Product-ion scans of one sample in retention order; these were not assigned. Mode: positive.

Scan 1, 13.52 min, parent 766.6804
• 117.1504 (5)
• 190.0024 (5)
• 350.4263 (5)
• 423.6847 (6)
• 485.4090 (47)
• 582.9365 (7)
• 766.6810 (100)

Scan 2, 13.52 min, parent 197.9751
• 62.9824 (100)
• 69.0704 (4)
• 85.9984 (12)
• 90.9771 (13)
• 129.9878 (79)
• 142.1593 (24)

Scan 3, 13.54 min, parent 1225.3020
• 95.1213 (3)
• 136.1405 (5)
• 219.8939 (4)
• 222.1181 (3)
• 303.3332 (7)
• 799.8237 (4)
• 902.1331 (3)
• 1029.7653 (4)
• 1225.3032 (100)

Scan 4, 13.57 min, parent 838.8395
• 90.9773 (50)
• 129.9881 (9)
• 158.9641 (55)
• 226.9517 (100)
• 226.9760 (7)
• 265.9643 (6)
• 294.9380 (6)
• 303.3379 (8)
• 362.9254 (17)
• 371.1622 (6)

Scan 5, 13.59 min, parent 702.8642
• 90.9772 (68)
• 129.9877 (11)
• 158.9643 (55)
• 226.9517 (100)
• 303.3333 (5)

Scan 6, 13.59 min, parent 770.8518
• 90.9772 (61)
• 129.9876 (11)
• 158.9643 (63)
• 226.9516 (100)
• 265.9609 (5)
• 303.3144 (6)
• 362.9263 (7)
• 371.1624 (8)

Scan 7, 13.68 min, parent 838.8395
• 90.9771 (49)
• 129.9884 (8)
• 158.9642 (54)
• 226.9518 (100)
• 265.9640 (5)
• 362.9267 (16)
• 371.1630 (5)

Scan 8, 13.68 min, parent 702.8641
• 90.9772 (73)
• 129.9879 (11)
• 158.9643 (53)
• 226.9258 (4)
• 226.9517 (100)
• 303.3161 (6)
• 362.9271 (5)

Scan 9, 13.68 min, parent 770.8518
• 90.9772 (57)
• 129.9878 (8)
• 134.0967 (4)
• 158.9642 (51)
• 226.9515 (100)
• 265.9630 (6)
• 303.3349 (4)
• 362.9256 (11)

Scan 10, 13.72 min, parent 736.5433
• 57.0706 (12)
• 74.0971 (100)
• 303.3073 (6)
• 303.3434 (7)
• 439.2008 (5)
• 495.2632 (11)
• 551.3256 (5)

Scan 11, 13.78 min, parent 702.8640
• 90.9772 (78)
• 129.9877 (9)
• 156.1741 (11)
• 158.9641 (68)
• 226.9516 (100)
• 362.9276 (5)
• 371.1631 (5)

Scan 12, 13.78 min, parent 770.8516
• 90.9772 (62)
• 129.9878 (10)
• 158.9643 (53)
• 226.9516 (100)
• 265.9623 (4)
• 362.9258 (9)

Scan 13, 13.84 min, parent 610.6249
• 74.0971 (19)
• 281.2956 (28)
• 282.2792 (100)
• 299.3065 (27)
• 303.3266 (11)

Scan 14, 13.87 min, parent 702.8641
• 90.9772 (70)
• 129.9873 (12)
• 156.1748 (20)
• 157.1784 (6)
• 158.9642 (56)
• 226.9518 (100)
• 265.9623 (5)
• 303.3349 (6)

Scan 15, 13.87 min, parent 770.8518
• 90.9772 (64)
• 129.9872 (11)
• 158.9642 (59)
• 217.0565 (15)
• 226.9260 (4)
• 226.9517 (100)
• 265.9628 (5)
• 303.3244 (4)
• 362.9255 (10)
• 371.1623 (5)

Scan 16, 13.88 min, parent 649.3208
• 97.8672 (3)
• 291.8443 (4)
• 485.1954 (4)
• 529.3683 (24)
• 649.3236 (100)

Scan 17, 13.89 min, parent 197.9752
• 62.9824 (100)
• 85.9982 (12)
• 90.9770 (7)
• 129.9877 (73)
• 142.1592 (27)

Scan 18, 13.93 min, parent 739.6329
• 57.0235 (2)
• 176.8618 (2)
• 216.8439 (11)
• 303.3150 (3)
• 303.3502 (2)
• 371.1650 (3)
• 458.3605 (26)
• 739.6324 (100)

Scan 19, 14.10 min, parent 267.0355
• 73.0474 (100)
• 91.0579 (84)
• 150.0661 (7)
• 225.0424 (8)
• 227.0214 (11)
• 229.0023 (38)
• 252.9832 (27)
• 265.0198 (19)
• 267.0349 (23)

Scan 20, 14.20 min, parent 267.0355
• 73.0474 (100)
• 91.0579 (88)
• 114.0735 (6)
• 211.0272 (6)
• 225.0430 (6)
• 227.0230 (11)
• 229.0015 (34)
• 247.0117 (5)
• 248.9904 (5)
• 251.0046 (9)
• 252.9833 (27)
• 265.0198 (24)
• 267.0353 (20)

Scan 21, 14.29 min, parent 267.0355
• 73.0474 (100)
• 91.0579 (90)
• 114.0737 (5)
• 218.0264 (6)
• 227.0222 (12)
• 229.0016 (35)
• 247.0128 (5)
• 248.9899 (4)
• 251.0046 (8)
• 252.9835 (23)
• 265.0193 (23)
• 267.0352 (18)

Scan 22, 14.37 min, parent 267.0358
• 73.0475 (100)
• 91.0579 (83)
• 211.0276 (4)
• 225.0425 (4)
• 227.0232 (10)
• 229.0015 (36)
• 247.0116 (4)
• 248.9908 (5)
• 251.0044 (9)
• 252.9834 (20)
• 265.0196 (23)
• 267.0351 (18)

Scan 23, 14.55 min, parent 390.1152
• 53.9271 (4)
• 126.0705 (5)
• 250.9454 (5)
• 269.0159 (6)
• 283.0301 (100)
• 285.0465 (57)
• 301.0408 (11)
• 303.3313 (6)

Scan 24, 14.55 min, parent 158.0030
• 78.9976 (15)
• 97.0081 (30)
• 106.9924 (43)
• 116.0706 (4)
• 125.0028 (100)
• 148.0184 (6)

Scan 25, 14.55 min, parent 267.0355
• 73.0475 (100)
• 91.0579 (98)
• 211.0268 (5)
• 225.0426 (6)
• 227.0208 (12)
• 229.0015 (35)
• 247.0129 (5)
• 248.9899 (4)
• 251.0041 (7)
• 252.9836 (28)
• 265.0197 (28)
• 267.0352 (24)

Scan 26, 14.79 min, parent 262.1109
• 73.0475 (49)
• 91.0579 (43)
• 151.1534 (7)
• 221.0844 (10)
• 224.2512 (10)
• 239.0951 (100)

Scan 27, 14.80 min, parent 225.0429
• 62.9308 (3)
• 73.0476 (5)
• 98.8562 (3)
• 152.0153 (3)
• 207.0323 (4)
• 225.0428 (100)

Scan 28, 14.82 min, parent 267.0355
• 73.0474 (100)
• 91.0579 (84)
• 114.0739 (4)
• 211.0276 (6)
• 225.0422 (6)
• 227.0221 (10)
• 229.0016 (37)
• 247.0128 (5)
• 248.9894 (5)
• 251.0046 (8)
• 252.9837 (25)
• 265.0196 (23)
• 267.0354 (20)

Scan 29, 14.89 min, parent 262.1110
• 73.0474 (46)
• 91.0580 (51)
• 150.9151 (6)
• 186.8653 (5)
• 221.0854 (16)
• 224.2492 (8)
• 239.0953 (100)

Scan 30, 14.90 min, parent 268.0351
• 53.9564 (4)
• 65.0965 (4)
• 66.9985 (5)
• 71.0058 (15)
• 73.0475 (96)
• 74.0473 (28)
• 74.0512 (13)
• 91.0579 (100)
• 92.0579 (18)
• 114.0745 (5)
• 212.0285 (10)
• 226.0427 (9)
• 228.0232 (14)
• 229.0020 (19)
• 230.0022 (40)
• 231.8002 (5)
• 248.0118 (9)
• 249.9906 (8)
• 252.0044 (12)
• 253.9836 (42)
• 266.0204 (31)
• 268.0359 (34)

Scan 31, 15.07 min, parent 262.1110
• 73.0474 (39)
• 91.0579 (45)
• 94.0616 (6)
• 108.8442 (5)
• 118.1586 (6)
• 221.0839 (10)
• 231.9336 (6)
• 239.0951 (100)

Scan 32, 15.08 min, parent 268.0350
• 71.0060 (18)
• 71.0106 (9)
• 73.0474 (100)
• 74.0475 (35)
• 74.0513 (15)
• 91.0579 (99)
• 92.0578 (20)
• 92.0629 (9)
• 212.0290 (8)
• 227.0211 (6)
• 228.0235 (12)
• 229.0020 (22)
• 230.0019 (39)
• 241.9468 (8)
• 248.0138 (7)
• 249.9934 (7)
• 252.0041 (10)
• 253.9841 (39)
• 266.0207 (34)
• 268.0357 (31)

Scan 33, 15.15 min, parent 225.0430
• 139.8463 (2)
• 150.0885 (2)
• 209.0113 (2)
• 221.1519 (3)
• 221.1711 (3)
• 225.0428 (100)

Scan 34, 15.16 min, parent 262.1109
• 73.0474 (42)
• 91.0580 (52)
• 114.0736 (5)
• 115.1545 (6)
• 211.9113 (5)
• 221.0851 (10)
• 222.7982 (5)
• 224.2556 (5)
• 239.0950 (100)

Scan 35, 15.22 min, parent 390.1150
• 266.9992 (7)
• 283.0303 (100)
• 285.0104 (4)
• 285.0460 (58)
• 301.0413 (10)

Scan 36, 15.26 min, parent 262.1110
• 73.0475 (43)
• 91.0578 (50)
• 221.0859 (9)
• 239.0951 (100)

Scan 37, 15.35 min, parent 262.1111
• 73.0474 (49)
• 91.0578 (53)
• 158.1151 (5)
• 221.0854 (11)
• 239.0949 (100)

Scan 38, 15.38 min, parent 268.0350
• 71.0055 (13)
• 71.0102 (7)
• 73.0475 (100)
• 74.0468 (23)
• 74.0508 (11)
• 91.0579 (83)
• 92.0567 (23)
• 212.0269 (5)
• 220.7818 (7)
• 226.0424 (7)
• 228.0210 (11)
• 229.0013 (16)
• 230.0016 (28)
• 248.0111 (4)
• 249.9881 (6)
• 252.0054 (10)
• 253.9834 (32)
• 266.0196 (34)
• 268.0354 (26)

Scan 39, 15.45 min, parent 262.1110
• 73.0475 (43)
• 91.0579 (56)
• 216.2629 (4)
• 221.0846 (10)
• 239.0950 (100)

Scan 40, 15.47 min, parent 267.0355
• 73.0475 (100)
• 91.0579 (93)
• 114.0734 (5)
• 211.0264 (5)
• 225.0429 (8)
• 227.0228 (10)
• 229.0016 (38)
• 247.0130 (5)
• 248.9886 (5)
• 251.0043 (8)
• 252.9837 (27)
• 265.0197 (23)
• 267.0350 (24)

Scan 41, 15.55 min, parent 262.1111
• 73.0474 (58)
• 91.0578 (57)
• 114.0743 (7)
• 167.1575 (4)
• 220.2758 (10)
• 221.0848 (12)
• 239.0953 (100)
• 240.0052 (6)

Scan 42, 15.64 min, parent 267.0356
• 73.0475 (100)
• 91.0579 (90)
• 114.0738 (5)
• 211.0273 (5)
• 225.0437 (6)
• 227.0222 (10)
• 229.0017 (35)
• 247.0123 (6)
• 251.0040 (8)
• 252.9834 (25)
• 265.0200 (21)
• 267.0353 (20)

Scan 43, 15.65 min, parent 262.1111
• 73.0476 (40)
• 91.0579 (47)
• 221.0858 (10)
• 224.2621 (5)
• 227.0255 (4)
• 239.0952 (100)

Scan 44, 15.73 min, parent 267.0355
• 73.0474 (100)
• 91.0579 (88)
• 114.0732 (5)
• 211.0273 (6)
• 225.0425 (6)
• 227.0224 (11)
• 229.0017 (32)
• 247.0136 (5)
• 248.9883 (5)
• 251.0053 (7)
• 252.9833 (24)
• 265.0200 (21)
• 267.0351 (21)

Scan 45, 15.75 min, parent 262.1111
• 73.0475 (42)
• 91.0580 (51)
• 163.0691 (4)
• 221.0845 (6)
• 239.0953 (100)

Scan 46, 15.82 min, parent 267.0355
• 73.0474 (100)
• 91.0579 (91)
• 114.0739 (4)
• 211.0272 (5)
• 225.0420 (6)
• 227.0225 (11)
• 229.0015 (35)
• 247.0130 (5)
• 251.0045 (6)
• 252.9835 (26)
• 265.0196 (23)
• 267.0352 (20)

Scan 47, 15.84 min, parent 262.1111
• 73.0475 (52)
• 89.9346 (5)
• 91.0579 (51)
• 221.0850 (10)
• 223.2729 (7)
• 239.0950 (100)

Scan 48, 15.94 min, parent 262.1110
• 73.0475 (45)
• 75.9284 (4)
• 80.9222 (4)
• 91.0579 (46)
• 221.0862 (13)
• 224.2537 (6)
• 239.0948 (100)

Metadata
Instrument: Q Exactive HF
Method: LC-MS/MS positive mode, Q Exactive HF
Run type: blank
Title: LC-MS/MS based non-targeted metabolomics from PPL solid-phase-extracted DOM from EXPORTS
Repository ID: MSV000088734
